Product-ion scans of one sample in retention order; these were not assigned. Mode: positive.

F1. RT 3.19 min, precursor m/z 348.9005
| m/z | rel. int. |
|---|---|
| 340.208 | 36 |
| 310.087 | 55 |
| 309.074 | 34 |
| 291.163 | 34 |
| 287.092 | 34 |
| 276.164 | 42 |
| 257.198 | 36 |
| 254.141 | 34 |
| 221.135 | 81 |
| 210.119 | 40 |
| 209.091 | 34 |
| 199.092 | 36 |
| 177.114 | 100 |
| 166.091 | 35 |
| 162.059 | 41 |
| 160.124 | 34 |
| 133.084 | 58 |
| 110.144 | 40 |

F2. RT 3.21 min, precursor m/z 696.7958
| m/z | rel. int. |
|---|---|
| 691.664 | 71 |
| 681.404 | 71 |
| 673.134 | 92 |
| 605.360 | 68 |
| 590.801 | 85 |
| 568.190 | 68 |
| 505.138 | 75 |
| 503.311 | 95 |
| 459.116 | 71 |
| 419.219 | 73 |
| 411.175 | 78 |
| 397.237 | 75 |
| 351.180 | 100 |
| 327.124 | 69 |
| 297.066 | 83 |
| 286.132 | 83 |
| 265.162 | 76 |
| 221.097 | 68 |

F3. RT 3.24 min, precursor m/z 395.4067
| m/z | rel. int. |
|---|---|
| 393.221 | 69 |
| 393.190 | 100 |
| 380.017 | 25 |
| 379.144 | 26 |
| 378.331 | 31 |
| 362.194 | 30 |
| 362.104 | 26 |
| 361.233 | 23 |
| 337.177 | 22 |
| 336.005 | 22 |
| 333.086 | 27 |
| 281.998 | 23 |
| 274.923 | 26 |
| 264.160 | 29 |
| 207.253 | 27 |
| 199.010 | 22 |
| 168.068 | 22 |
| 149.146 | 34 |

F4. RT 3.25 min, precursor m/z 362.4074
| m/z | rel. int. |
|---|---|
| 347.343 | 37 |
| 333.130 | 41 |
| 315.098 | 26 |
| 308.152 | 26 |
| 304.117 | 29 |
| 288.098 | 28 |
| 243.150 | 65 |
| 228.995 | 30 |
| 221.137 | 100 |
| 204.081 | 30 |
| 199.126 | 85 |
| 195.126 | 32 |
| 181.047 | 29 |
| 177.113 | 26 |
| 155.102 | 47 |
| 133.086 | 42 |
| 131.063 | 31 |
| 102.068 | 26 |

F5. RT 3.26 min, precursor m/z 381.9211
| m/z | rel. int. |
|---|---|
| 380.211 | 16 |
| 379.265 | 20 |
| 374.215 | 21 |
| 373.752 | 21 |
| 373.713 | 48 |
| 373.213 | 100 |
| 372.149 | 16 |
| 370.734 | 29 |
| 365.192 | 21 |
| 362.221 | 33 |
| 339.200 | 15 |
| 298.175 | 21 |
| 254.138 | 19 |
| 230.056 | 15 |
| 225.107 | 15 |
| 210.112 | 34 |
| 194.911 | 15 |
| 188.105 | 16 |

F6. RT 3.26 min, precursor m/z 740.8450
| m/z | rel. int. |
|---|---|
| 734.258 | 53 |
| 724.489 | 51 |
| 724.441 | 56 |
| 723.425 | 60 |
| 660.138 | 61 |
| 583.652 | 54 |
| 566.007 | 62 |
| 480.110 | 54 |
| 445.227 | 56 |
| 359.081 | 53 |
| 307.157 | 100 |
| 282.088 | 66 |
| 281.153 | 51 |
| 237.988 | 54 |
| 222.063 | 54 |
| 206.015 | 52 |
| 177.115 | 69 |
| 133.086 | 62 |

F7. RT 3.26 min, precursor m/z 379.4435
| m/z | rel. int. |
|---|---|
| 374.217 | 55 |
| 373.713 | 94 |
| 373.211 | 100 |
| 370.737 | 43 |
| 369.203 | 35 |
| 363.222 | 34 |
| 362.721 | 31 |
| 362.228 | 55 |
| 321.107 | 41 |
| 269.147 | 28 |
| 260.916 | 35 |
| 254.141 | 34 |
| 245.029 | 36 |
| 218.096 | 30 |
| 210.116 | 30 |
| 188.106 | 42 |
| 181.045 | 28 |
| 107.052 | 28 |

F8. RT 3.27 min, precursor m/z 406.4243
| m/z | rel. int. |
|---|---|
| 404.238 | 46 |
| 403.214 | 25 |
| 396.236 | 47 |
| 396.154 | 24 |
| 395.730 | 30 |
| 395.225 | 100 |
| 377.137 | 29 |
| 345.037 | 26 |
| 301.113 | 34 |
| 276.152 | 29 |
| 232.127 | 55 |
| 231.178 | 26 |
| 218.108 | 23 |
| 210.148 | 28 |
| 210.111 | 27 |
| 199.123 | 25 |
| 191.075 | 29 |
| 188.102 | 52 |

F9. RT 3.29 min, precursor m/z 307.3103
| m/z | rel. int. |
|---|---|
| 305.135 | 67 |
| 291.143 | 68 |
| 289.089 | 65 |
| 287.127 | 87 |
| 284.104 | 82 |
| 259.094 | 90 |
| 243.154 | 83 |
| 237.019 | 55 |
| 230.138 | 68 |
| 223.073 | 77 |
| 209.972 | 67 |
| 209.151 | 60 |
| 201.090 | 100 |
| 197.078 | 65 |
| 180.868 | 60 |
| 165.976 | 75 |
| 117.067 | 70 |
| 109.065 | 55 |

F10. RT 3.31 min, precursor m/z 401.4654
| m/z | rel. int. |
|---|---|
| 396.216 | 14 |
| 395.725 | 59 |
| 395.224 | 100 |
| 393.758 | 16 |
| 393.243 | 27 |
| 392.745 | 36 |
| 385.229 | 13 |
| 367.200 | 14 |
| 362.226 | 14 |
| 340.125 | 14 |
| 258.079 | 16 |
| 244.155 | 14 |
| 225.753 | 16 |
| 166.088 | 16 |
| 144.073 | 13 |
| 130.891 | 14 |
| 102.066 | 14 |
| 90.037 | 19 |

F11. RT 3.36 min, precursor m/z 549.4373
| m/z | rel. int. |
|---|---|
| 546.647 | 85 |
| 534.287 | 71 |
| 534.135 | 75 |
| 521.701 | 100 |
| 468.095 | 85 |
| 452.700 | 76 |
| 409.232 | 75 |
| 404.120 | 78 |
| 353.195 | 78 |
| 344.112 | 73 |
| 308.178 | 75 |
| 295.999 | 85 |
| 291.048 | 85 |
| 286.306 | 88 |
| 267.122 | 85 |
| 237.088 | 98 |
| 191.102 | 76 |
| 139.026 | 83 |

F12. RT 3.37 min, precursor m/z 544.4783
| m/z | rel. int. |
|---|---|
| 526.516 | 18 |
| 507.507 | 22 |
| 501.295 | 20 |
| 492.800 | 18 |
| 480.005 | 22 |
| 435.971 | 18 |
| 373.666 | 17 |
| 343.095 | 61 |
| 320.037 | 18 |
| 237.082 | 18 |
| 232.066 | 20 |
| 199.062 | 18 |
| 199.031 | 18 |
| 181.049 | 100 |
| 154.066 | 27 |
| 153.053 | 18 |
| 141.813 | 18 |
| 139.036 | 17 |

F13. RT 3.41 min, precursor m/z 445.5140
| m/z | rel. int. |
|---|---|
| 443.170 | 12 |
| 440.255 | 13 |
| 439.753 | 37 |
| 439.251 | 100 |
| 437.274 | 58 |
| 436.772 | 62 |
| 428.259 | 30 |
| 417.242 | 16 |
| 353.219 | 17 |
| 298.167 | 14 |
| 276.158 | 15 |
| 233.076 | 17 |
| 232.136 | 20 |
| 210.115 | 11 |
| 209.262 | 11 |
| 177.140 | 17 |
| 177.113 | 17 |
| 102.071 | 11 |

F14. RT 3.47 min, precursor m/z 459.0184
| m/z | rel. int. |
|---|---|
| 456.133 | 45 |
| 451.277 | 70 |
| 450.782 | 42 |
| 450.273 | 74 |
| 439.753 | 46 |
| 439.252 | 59 |
| 423.144 | 42 |
| 298.680 | 44 |
| 276.151 | 52 |
| 261.138 | 47 |
| 254.144 | 55 |
| 243.147 | 76 |
| 232.128 | 41 |
| 221.138 | 42 |
| 188.109 | 44 |
| 177.112 | 100 |
| 166.088 | 70 |
| 133.085 | 73 |

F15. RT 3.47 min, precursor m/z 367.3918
| m/z | rel. int. |
|---|---|
| 365.223 | 62 |
| 365.188 | 58 |
| 341.142 | 58 |
| 319.871 | 66 |
| 318.797 | 68 |
| 291.150 | 64 |
| 287.271 | 81 |
| 283.081 | 57 |
| 273.058 | 59 |
| 252.129 | 68 |
| 251.123 | 100 |
| 225.109 | 77 |
| 208.880 | 80 |
| 208.110 | 64 |
| 189.063 | 61 |
| 187.073 | 58 |
| 167.063 | 68 |
| 93.059 | 74 |

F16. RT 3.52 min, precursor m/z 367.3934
| m/z | rel. int. |
|---|---|
| 365.204 | 50 |
| 365.181 | 100 |
| 309.165 | 47 |
| 291.183 | 49 |
| 291.155 | 49 |
| 280.143 | 48 |
| 279.181 | 47 |
| 277.780 | 46 |
| 266.090 | 38 |
| 265.135 | 40 |
| 251.124 | 88 |
| 232.977 | 45 |
| 224.131 | 46 |
| 197.136 | 44 |
| 197.100 | 41 |
| 137.054 | 43 |
| 135.090 | 51 |
| 109.101 | 44 |

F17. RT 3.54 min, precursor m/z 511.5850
| m/z | rel. int. |
|---|---|
| 506.292 | 48 |
| 505.789 | 72 |
| 505.291 | 100 |
| 504.324 | 30 |
| 503.315 | 35 |
| 502.812 | 95 |
| 495.325 | 24 |
| 481.311 | 31 |
| 462.556 | 23 |
| 437.237 | 26 |
| 386.714 | 26 |
| 353.224 | 25 |
| 262.133 | 27 |
| 254.137 | 25 |
| 195.166 | 23 |
| 183.068 | 22 |
| 167.066 | 22 |
| 133.093 | 25 |

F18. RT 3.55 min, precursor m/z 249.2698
| m/z | rel. int. |
|---|---|
| 247.136 | 100 |
| 245.131 | 52 |
| 230.796 | 28 |
| 229.139 | 69 |
| 229.109 | 97 |
| 228.044 | 65 |
| 219.178 | 47 |
| 212.041 | 86 |
| 208.142 | 98 |
| 206.160 | 53 |
| 167.094 | 81 |
| 125.138 | 76 |

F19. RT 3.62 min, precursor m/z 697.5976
| m/z | rel. int. |
|---|---|
| 695.224 | 100 |
| 694.746 | 68 |
| 656.234 | 61 |
| 653.159 | 65 |
| 590.237 | 86 |
| 439.235 | 70 |
| 415.143 | 74 |
| 401.222 | 59 |
| 379.202 | 68 |
| 366.871 | 61 |
| 323.092 | 59 |
| 306.132 | 62 |
| 260.074 | 59 |
| 229.109 | 78 |
| 199.116 | 72 |
| 188.077 | 62 |
| 171.099 | 59 |
| 153.043 | 72 |

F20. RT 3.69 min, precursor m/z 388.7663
| m/z | rel. int. |
|---|---|
| 387.196 | 48 |
| 386.154 | 36 |
| 336.198 | 39 |
| 318.119 | 48 |
| 317.112 | 80 |
| 265.179 | 45 |
| 221.137 | 100 |
| 213.111 | 36 |
| 199.127 | 35 |
| 198.037 | 35 |
| 175.095 | 35 |
| 168.106 | 36 |
| 158.093 | 41 |
| 155.095 | 70 |
| 146.091 | 39 |
| 143.075 | 42 |
| 136.052 | 38 |
| 133.084 | 43 |

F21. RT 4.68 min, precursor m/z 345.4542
| m/z | rel. int. |
|---|---|
| 343.210 | 100 |
| 295.994 | 30 |
| 279.911 | 40 |
| 276.238 | 20 |
| 272.731 | 7 |
| 231.272 | 56 |
| 226.216 | 61 |
| 216.115 | 43 |
| 209.112 | 17 |
| 203.142 | 32 |
| 199.762 | 50 |
| 191.078 | 44 |
| 187.073 | 25 |
| 147.002 | 37 |

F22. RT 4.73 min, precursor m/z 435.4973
| m/z | rel. int. |
|---|---|
| 433.257 | 100 |
| 432.265 | 52 |
| 427.319 | 75 |
| 415.272 | 58 |
| 415.234 | 54 |
| 374.113 | 48 |
| 366.295 | 47 |
| 365.276 | 56 |
| 358.677 | 65 |
| 351.684 | 63 |
| 348.345 | 52 |
| 342.108 | 49 |
| 319.156 | 51 |
| 307.098 | 47 |
| 293.169 | 48 |
| 290.057 | 64 |
| 263.207 | 63 |
| 255.154 | 47 |

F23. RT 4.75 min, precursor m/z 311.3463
| m/z | rel. int. |
|---|---|
| 309.214 | 67 |
| 309.133 | 100 |
| 305.719 | 48 |
| 293.210 | 50 |
| 282.175 | 50 |
| 269.111 | 45 |
| 260.216 | 59 |
| 250.976 | 59 |
| 240.127 | 65 |
| 223.076 | 50 |
| 216.144 | 52 |
| 195.034 | 56 |
| 193.985 | 58 |
| 192.105 | 58 |
| 142.860 | 82 |
| 108.997 | 59 |
| 95.085 | 92 |
| 89.040 | 45 |

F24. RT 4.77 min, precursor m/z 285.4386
| m/z | rel. int. |
|---|---|
| 276.949 | 17 |
| 267.221 | 24 |
| 242.220 | 19 |
| 241.238 | 20 |
| 241.021 | 14 |
| 240.232 | 100 |
| 237.124 | 14 |
| 232.010 | 16 |
| 226.120 | 14 |
| 224.126 | 22 |
| 224.063 | 16 |
| 211.897 | 12 |
| 201.178 | 14 |
| 159.137 | 19 |
| 159.069 | 17 |
| 155.139 | 15 |
| 81.096 | 14 |
| 75.010 | 15 |

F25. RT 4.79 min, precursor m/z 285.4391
| m/z | rel. int. |
|---|---|
| 283.185 | 35 |
| 283.138 | 28 |
| 275.130 | 42 |
| 251.158 | 26 |
| 245.072 | 28 |
| 243.213 | 37 |
| 242.116 | 33 |
| 241.236 | 47 |
| 240.231 | 100 |
| 231.989 | 24 |
| 225.146 | 34 |
| 208.102 | 45 |
| 189.100 | 34 |
| 176.136 | 38 |
| 167.144 | 28 |
| 138.998 | 37 |
| 132.996 | 32 |
| 107.088 | 24 |

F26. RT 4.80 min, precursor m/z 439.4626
| m/z | rel. int. |
|---|---|
| 437.253 | 65 |
| 437.221 | 77 |
| 437.193 | 89 |
| 423.273 | 61 |
| 407.161 | 70 |
| 380.955 | 61 |
| 377.104 | 74 |
| 323.232 | 58 |
| 293.090 | 67 |
| 265.179 | 60 |
| 247.163 | 74 |
| 226.898 | 81 |
| 221.133 | 77 |
| 212.007 | 88 |
| 181.117 | 72 |
| 155.097 | 100 |
| 139.075 | 61 |
| 137.093 | 77 |

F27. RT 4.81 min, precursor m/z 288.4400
| m/z | rel. int. |
|---|---|
| 286.287 | 73 |
| 272.260 | 100 |
| 271.200 | 46 |
| 269.267 | 36 |
| 254.242 | 62 |
| 249.880 | 37 |
| 249.100 | 40 |
| 242.246 | 38 |
| 232.004 | 47 |
| 221.157 | 33 |
| 216.012 | 36 |
| 183.018 | 35 |
| 181.996 | 35 |
| 146.112 | 31 |
| 144.111 | 38 |
| 140.105 | 32 |
| 121.101 | 32 |
| 106.085 | 31 |

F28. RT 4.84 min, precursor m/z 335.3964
| m/z | rel. int. |
|---|---|
| 333.198 | 31 |
| 331.413 | 23 |
| 318.139 | 44 |
| 317.203 | 34 |
| 315.042 | 36 |
| 306.295 | 32 |
| 302.837 | 32 |
| 289.095 | 40 |
| 279.232 | 44 |
| 269.104 | 36 |
| 258.975 | 45 |
| 249.103 | 38 |
| 235.014 | 53 |
| 221.118 | 39 |
| 182.999 | 100 |
| 179.037 | 49 |
| 140.034 | 30 |
| 130.084 | 45 |

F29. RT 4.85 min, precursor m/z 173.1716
| m/z | rel. int. |
|---|---|
| 171.144 | 55 |
| 166.992 | 57 |
| 160.069 | 100 |
| 153.993 | 66 |
| 152.025 | 62 |
| 148.978 | 47 |
| 137.872 | 77 |
| 132.991 | 57 |
| 130.004 | 83 |
| 129.071 | 89 |
| 127.115 | 64 |
| 110.918 | 40 |
| 108.957 | 36 |
| 97.936 | 77 |
| 92.015 | 89 |

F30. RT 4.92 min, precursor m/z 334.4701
| m/z | rel. int. |
|---|---|
| 332.185 | 21 |
| 332.138 | 26 |
| 317.287 | 30 |
| 316.280 | 100 |
| 306.000 | 31 |
| 285.695 | 27 |
| 274.012 | 20 |
| 265.150 | 19 |
| 255.207 | 21 |
| 245.153 | 19 |
| 240.074 | 20 |
| 239.063 | 24 |
| 233.120 | 24 |
| 225.220 | 25 |
| 135.004 | 20 |
| 123.118 | 30 |
| 120.068 | 22 |
| 119.082 | 27 |

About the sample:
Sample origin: Homo sapiens
MS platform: maXis
Material: skin swab
Method: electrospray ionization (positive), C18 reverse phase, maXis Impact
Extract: ethanol-water (1:1)
Clinical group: healthy
Study: 3D molecular analysis of skin surface -man -Woman. MS/MS Data
